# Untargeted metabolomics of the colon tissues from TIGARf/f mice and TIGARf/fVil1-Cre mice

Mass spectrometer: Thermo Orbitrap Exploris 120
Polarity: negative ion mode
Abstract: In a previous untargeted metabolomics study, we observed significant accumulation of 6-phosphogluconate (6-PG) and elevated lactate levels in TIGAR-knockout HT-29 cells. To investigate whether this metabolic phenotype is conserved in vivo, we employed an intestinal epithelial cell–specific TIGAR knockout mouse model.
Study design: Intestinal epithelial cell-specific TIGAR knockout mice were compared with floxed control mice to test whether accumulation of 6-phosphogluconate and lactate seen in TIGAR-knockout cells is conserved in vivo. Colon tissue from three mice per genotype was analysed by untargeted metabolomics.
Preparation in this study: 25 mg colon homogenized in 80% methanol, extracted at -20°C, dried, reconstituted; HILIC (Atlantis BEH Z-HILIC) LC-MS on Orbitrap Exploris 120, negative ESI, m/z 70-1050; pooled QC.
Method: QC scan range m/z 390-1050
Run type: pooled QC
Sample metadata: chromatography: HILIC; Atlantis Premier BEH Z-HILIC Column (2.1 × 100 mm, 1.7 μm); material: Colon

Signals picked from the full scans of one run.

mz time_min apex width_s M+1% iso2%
551.873 3.75 1.5e4 2 - -
778.933 3.75 1.5e4 5 - -
566.786 3.75 1.5e4 2 - -
798.778 3.75 1.4e4 3 - -
929.720 3.75 1.4e4 4 - -
810.752 3.75 1.4e4 2 - -
782.802 3.75 1.4e4 5 - -
706.833 3.75 1.3e4 2 - -
395.243 3.75 1.3e4 2 - -
900.711 3.75 1.3e4 3 - -
502.975 3.75 1.2e4 8 - -
1030.722 3.75 1.1e4 4 - -
880.777 3.75 1.1e4 2 - -
914.725 3.75 1.1e4 4 - -
1006.758 3.76 3.7e4 4 - -
910.778 3.76 3.1e4 4 - -
628.826 3.76 2.2e4 4 - -
659.836 3.76 2.0e4 5 - -
715.877 3.76 1.7e4 5 - -
644.801 3.76 1.7e4 3 - -
838.842 3.76 1.7e4 4 - -
836.802 3.76 1.5e4 4 - -
794.779 3.76 1.4e4 3 - -
804.729 3.76 1.3e4 3 - -
700.799 3.76 1.1e4 3 - -
792.833 3.77 5.7e4 5 - -
755.811 3.77 4.3e4 5 - -
890.809 3.77 4.1e4 4 - -
572.917 3.77 4.0e4 5 - -
812.800 3.77 3.1e4 5 - -
972.813 3.77 2.9e4 4 - -
890.752 3.77 2.9e4 4 37 78
632.816 3.77 2.7e4 5 - -
874.779 3.77 2.4e4 3 - -
972.753 3.77 2.3e4 4 - -
792.775 3.77 2.1e4 4 - -
460.907 3.77 1.9e4 5 - -
956.781 3.77 1.8e4 4 - -
731.770 3.77 1.6e4 5 - -
577.833 3.77 1.6e4 4 - -
